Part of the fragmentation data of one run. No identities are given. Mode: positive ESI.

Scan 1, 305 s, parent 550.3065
{"x": [161.1297,453.1933,492.3099,514.3000,532.2276,532.3019,533.3075,534.3223,548.2689,550.3121],
 "rel_int": [2,2,2,4,2,30,10,2,3,100]}

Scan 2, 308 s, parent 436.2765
{"x": [95.0812,98.9796,109.1007,133.1030,182.1890,264.2684,265.2696,282.2778,362.2440,436.2701],
 "rel_int": [6,8,8,6,7,100,25,29,8,12]}

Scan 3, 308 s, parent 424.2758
{"x": [135.1179,155.0119,252.2679,253.2717,270.2745,322.3080,350.2423,424.2750],
 "rel_int": [4,7,100,11,19,9,5,5]}

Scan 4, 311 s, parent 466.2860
{"x": [98.9827,109.0988,135.1171,151.0748,152.0770,155.0093,191.1043,205.1219,325.2724,326.2761],
 "rel_int": [7,5,10,33,5,9,10,14,100,26]}

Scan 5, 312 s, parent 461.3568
{"x": [121.0996,147.1183,149.0948,151.0710,165.0907,166.0942,191.1077,203.1091,205.1250,459.3406],
 "rel_int": [13,9,43,11,100,22,10,11,11,10]}

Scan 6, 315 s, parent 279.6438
{"x": [104.1053,112.9910,124.9988,172.9532,180.9590,184.0713,185.0753,190.9612,216.9764,228.9778],
 "rel_int": [45,19,23,21,20,100,16,47,46,16]}

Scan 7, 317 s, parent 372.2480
{"x": [103.0501,107.0461,123.0425,131.0477,137.0225,145.0628,147.0408,149.0589,175.0766,240.2659],
 "rel_int": [16,11,100,39,25,11,13,28,19,17]}

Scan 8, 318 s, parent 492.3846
{"x": [104.1057,105.1092,132.1007,144.0979,155.0123,165.0907,179.0692,196.0612,490.3621,492.3892],
 "rel_int": [57,6,36,6,7,15,9,7,9,100]}

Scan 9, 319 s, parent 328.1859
{"x": [103.0527,104.0566,121.0995,131.0479,132.0512,135.0404,152.1096,161.0603,167.1327],
 "rel_int": [35,8,4,100,11,5,4,19,5]}

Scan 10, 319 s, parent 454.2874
{"x": [95.0846,98.9816,109.0995,155.0092,239.2367,257.2493,282.2760,313.2722,314.2768],
 "rel_int": [4,12,5,28,6,11,8,100,19]}

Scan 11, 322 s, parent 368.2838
{"x": [95.0858,100.0727,109.1021,115.0497,143.0665,175.1524,226.1947,226.2513,227.2577,322.2860],
 "rel_int": [6,9,7,8,5,8,6,100,18,9]}

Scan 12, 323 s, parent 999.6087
{"x": [187.1467,191.1791,201.1623,235.1332,391.2986,435.2868,437.3046,438.3055,455.3162,481.2947],
 "rel_int": [35,33,37,55,39,31,100,29,32,38]}

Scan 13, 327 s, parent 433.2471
{"x": [133.1004,165.0906,177.1218,189.1586,203.1833,273.2212,331.2188,355.2232,373.2289,433.2522],
 "rel_int": [10,17,7,9,6,8,11,14,8,100]}

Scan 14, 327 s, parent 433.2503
{"x": [121.1019,145.0997,165.0917,175.1082,255.2115,273.2222,331.2258,332.2325,373.2414,433.2534],
 "rel_int": [11,15,17,9,11,13,18,9,12,100]}

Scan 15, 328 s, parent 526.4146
{"x": [84.0808,114.0884,130.0852,322.3122,323.3163,367.3320,368.3297,385.3409,386.3497,526.4200],
 "rel_int": [14,30,46,80,15,28,16,100,25,64]}

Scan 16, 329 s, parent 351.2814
{"x": [95.0470,98.9752,116.9847,145.0986,159.1071,187.1485,243.2066,247.9371,309.2785,311.1808],
 "rel_int": [44,100,43,66,49,55,63,54,65,44]}

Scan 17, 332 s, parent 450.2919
{"x": [165.0912,189.1230,278.2826,279.2870,296.2916,297.2949,313.2680,348.3228,376.2654,432.2950],
 "rel_int": [31,5,100,16,18,6,13,8,6,6]}

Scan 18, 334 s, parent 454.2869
{"x": [282.2783,313.2726,314.2757],
 "rel_int": [20,100,19]}

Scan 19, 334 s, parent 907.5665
{"x": [216.0623,282.2792,313.2730,314.2762,393.2391,436.2813,437.2850,454.2917,455.2951],
 "rel_int": [5,8,100,19,10,27,6,77,19]}

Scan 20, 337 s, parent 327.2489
{"x": [91.0520,93.0680,95.0838,105.0685,107.0822,109.0994,119.0838,121.0997,133.0999,135.1169],
 "rel_int": [44,88,100,58,86,64,32,31,37,32]}

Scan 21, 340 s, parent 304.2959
{"x": [91.0520,105.0677,107.0848,131.0869,147.1167,161.1311,212.2357,213.2395,229.1923,304.2960],
 "rel_int": [55,7,8,7,11,8,100,19,7,44]}

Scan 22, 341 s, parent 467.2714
{"x": [149.0947,150.0995,155.0094,174.1022,175.1110,189.1264,190.1294,203.1415,313.2740,411.3628],
 "rel_int": [97,14,12,8,15,100,18,14,10,7]}

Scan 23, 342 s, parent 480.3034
{"x": [109.0972,121.0989,135.1159,149.0942,165.0900,166.0934,265.2518,308.2927,339.2899,340.2930],
 "rel_int": [8,9,14,14,100,12,8,8,87,19]}

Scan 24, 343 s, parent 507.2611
{"x": [95.0845,104.1041,176.9923,184.0712,195.0020,269.0405,313.2731,314.2803,415.2170,433.2281],
 "rel_int": [5,9,59,17,92,11,100,15,14,9]}

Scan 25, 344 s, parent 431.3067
{"x": [123.1158,145.0612,149.0956,150.0975,161.1297,175.1120,189.1277,190.1301,203.1410,280.2599],
 "rel_int": [11,18,100,15,12,29,82,15,13,12]}

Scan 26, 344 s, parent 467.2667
{"x": [149.0950,150.0967,155.0116,174.0998,175.1105,189.1264,190.1303,191.1060,203.1409,313.2766],
 "rel_int": [93,10,18,7,10,100,14,13,10,42]}

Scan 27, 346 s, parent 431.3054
{"x": [106.0492,116.0322,135.1162,145.0597,149.0956,163.0701,189.1278,233.2251,251.2378,280.2616],
 "rel_int": [34,29,13,100,30,10,16,19,13,37]}

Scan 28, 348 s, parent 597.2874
{"x": [135.0417,161.0591,169.0647,201.0529,202.0566,227.0711,228.0707,286.1427,287.1478,312.1589],
 "rel_int": [13,8,18,91,11,65,19,100,11,20]}

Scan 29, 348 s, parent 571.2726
{"x": [112.0731,175.0368,201.0528,251.0681,260.1299,286.1430,287.1472,310.1433,458.1944,459.1945],
 "rel_int": [54,37,100,20,26,93,31,20,56,25]}

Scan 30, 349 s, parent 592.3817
{"x": [112.0855,157.0968,158.0805,182.0912,199.1193,217.1292,218.1325,261.0968,320.1372,592.3861],
 "rel_int": [5,8,7,9,14,100,13,5,9,45]}

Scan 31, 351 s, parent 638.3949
{"x": [134.0587,135.0612,152.0692,153.0731,203.1416,231.1403,343.2196,635.4084,638.4003],
 "rel_int": [100,7,83,7,6,4,7,6,13]}

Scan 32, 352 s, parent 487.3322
{"x": [173.1273,177.1620,187.1462,189.1650,211.1092,247.1696,248.1721,313.2740,337.2699,487.3376],
 "rel_int": [9,27,19,8,7,12,6,9,17,100]}

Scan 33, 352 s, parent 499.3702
{"x": [165.0880,184.0722,337.2747,339.2826,415.3168,441.2431,459.2457,469.3616,475.2123,499.3736],
 "rel_int": [10,29,12,10,14,8,28,16,9,100]}

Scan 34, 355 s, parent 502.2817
{"x": [195.0013,337.2736,338.2769,339.2916,340.2923,441.2484,459.2481,460.2496,499.3730,500.3733],
 "rel_int": [23,44,22,42,21,9,100,24,50,19]}

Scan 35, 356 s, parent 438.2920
{"x": [155.0103,266.2833,267.2861,284.2932,364.2594],
 "rel_int": [6,100,21,20,5]}

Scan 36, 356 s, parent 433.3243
{"x": [145.0605,147.1158,161.1308,187.1490,189.1616,255.2100,273.2196,283.2404,289.2142,301.2505],
 "rel_int": [30,27,33,26,52,47,27,72,100,45]}

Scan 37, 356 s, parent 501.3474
{"x": [189.1221,195.0010,327.2915,337.2693,338.2688,339.2926,415.3157,459.2472,499.3038,499.3675],
 "rel_int": [17,17,25,97,22,40,31,56,16,100]}

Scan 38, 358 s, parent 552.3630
{"x": [151.0740,165.0911,177.0893,184.0722,191.1068,205.1228,228.9743,345.2023,413.3407,473.3505],
 "rel_int": [100,9,26,13,40,16,9,13,17,13]}

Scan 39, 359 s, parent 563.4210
{"x": [189.1647,227.1743,293.2085,294.2090,340.2569,345.1866],
 "rel_int": [5,8,100,23,11,5]}

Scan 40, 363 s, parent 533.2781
{"x": [176.9907,184.0708,195.0015,269.0376,339.2875,340.2925,441.2336,459.2480,475.2122,515.2712],
 "rel_int": [36,7,100,9,57,12,11,7,6,8]}

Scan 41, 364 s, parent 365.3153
{"x": [169.1000,170.1079,171.1162,196.1256,210.1381,211.1466,237.1626,252.1849,283.2428,365.3192],
 "rel_int": [31,35,36,24,22,100,26,22,33,27]}

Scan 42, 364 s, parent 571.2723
{"x": [112.0740,192.1011,201.0531,225.0548,310.1431,338.1381,373.1058,401.1001,458.1979,486.1911],
 "rel_int": [39,62,50,31,56,48,58,30,33,100]}

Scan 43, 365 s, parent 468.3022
{"x": [98.9826,155.0092,156.0132,173.0199,229.0513,296.2943,327.2891,328.2936],
 "rel_int": [37,100,4,7,5,9,35,8]}

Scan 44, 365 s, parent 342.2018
{"x": [105.0313,105.0667,112.0747,131.0478,135.0417,136.0488,138.0923,161.0600,189.0884,229.1329],
 "rel_int": [8,9,9,27,100,11,14,11,11,9]}

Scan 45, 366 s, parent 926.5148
{"x": [274.0860,371.1391,372.1375,456.2269,484.2217,485.2243,491.2784,597.3052,598.3094,668.3391],
 "rel_int": [24,99,19,32,100,28,21,55,23,34]}

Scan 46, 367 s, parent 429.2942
{"x": [165.1278,185.1326,229.1582,267.1729,285.1832,297.2206,315.2313,393.2769,411.2871,412.2905],
 "rel_int": [27,26,30,52,27,22,22,49,100,24]}

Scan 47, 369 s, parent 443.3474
{"x": [95.0833,107.0831,137.0938,149.1330,165.0902,166.0948,177.0903,191.1049,203.1051,441.3426],
 "rel_int": [14,12,16,14,100,12,14,15,16,13]}

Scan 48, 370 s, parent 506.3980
{"x": [104.1052,105.1084,132.0998,506.4035],
 "rel_int": [57,3,16,100]}

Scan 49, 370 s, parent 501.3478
{"x": [104.1048,173.0155,177.0888,327.2865,328.2906,431.2610,469.3537,483.3484,499.3724,501.3552],
 "rel_int": [1,1,1,10,2,1,2,2,15,100]}

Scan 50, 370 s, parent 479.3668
{"x": [109.0999,149.0937,155.0087,165.0905,166.0932,191.1058,203.1048,205.1204,217.1197,231.1376],
 "rel_int": [9,15,13,100,10,18,14,23,10,14]}

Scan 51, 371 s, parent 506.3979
{"x": [104.1054,105.1090,132.1007,506.4040],
 "rel_int": [74,4,21,100]}

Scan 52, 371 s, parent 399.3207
{"x": [117.9544,121.0617,133.9692,137.0589,138.0602,149.0925,151.0761,163.0744,177.0887,191.1059],
 "rel_int": [9,7,15,100,9,8,8,23,68,22]}

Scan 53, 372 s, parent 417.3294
{"x": [95.0815,109.0975,137.0588,137.1320,138.0620,163.0773,173.1302,177.0899,178.0927,191.1078],
 "rel_int": [6,8,100,6,10,7,6,55,10,30]}

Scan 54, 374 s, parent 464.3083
{"x": [121.1007,149.0940,151.0728,165.0534,165.0876,189.1276,236.1308,292.2990,293.2983,310.3112],
 "rel_int": [9,30,13,8,8,27,9,100,26,26]}

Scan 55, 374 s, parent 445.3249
{"x": [109.1024,149.0942,151.0739,152.0784,191.1055,203.1050,205.1225],
 "rel_int": [5,12,100,9,30,6,8]}

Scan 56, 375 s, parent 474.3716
{"x": [104.1050,132.1010,149.0937,165.0918,175.1442,177.1610,201.1629,203.1789,205.1559,474.3773],
 "rel_int": [100,24,27,11,10,13,10,13,14,86]}

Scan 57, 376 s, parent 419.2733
{"x": [119.0826,137.0580,159.1180,177.0909,215.1761,321.1396,341.2414,357.2367,417.2599,419.2752],
 "rel_int": [10,14,11,7,16,10,8,19,17,100]}

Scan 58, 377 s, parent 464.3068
{"x": [155.0094,292.2992,293.3025,310.3113,311.3090,390.2729,446.3001,464.3103],
 "rel_int": [5,100,22,28,5,5,5,10]}

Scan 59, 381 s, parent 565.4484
{"x": [135.1135,149.1311,163.1451,177.1612,195.1386,249.1823,323.2695,341.2828,359.2947,360.2968],
 "rel_int": [33,31,23,17,28,18,32,49,100,26]}

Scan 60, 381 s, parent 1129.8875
{"x": [149.1303,177.1614,195.1377,245.2243,249.1836,323.2709,341.2826,342.2858,359.2929,360.2962],
 "rel_int": [6,6,10,8,7,14,31,6,100,26]}

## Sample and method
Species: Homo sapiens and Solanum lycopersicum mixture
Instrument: maXis
Preparation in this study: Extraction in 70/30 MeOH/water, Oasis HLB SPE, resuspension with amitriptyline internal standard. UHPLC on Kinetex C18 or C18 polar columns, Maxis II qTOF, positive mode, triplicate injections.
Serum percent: 0
Extract: 70/30 methanol/water, SPE Oasis HLB
Material: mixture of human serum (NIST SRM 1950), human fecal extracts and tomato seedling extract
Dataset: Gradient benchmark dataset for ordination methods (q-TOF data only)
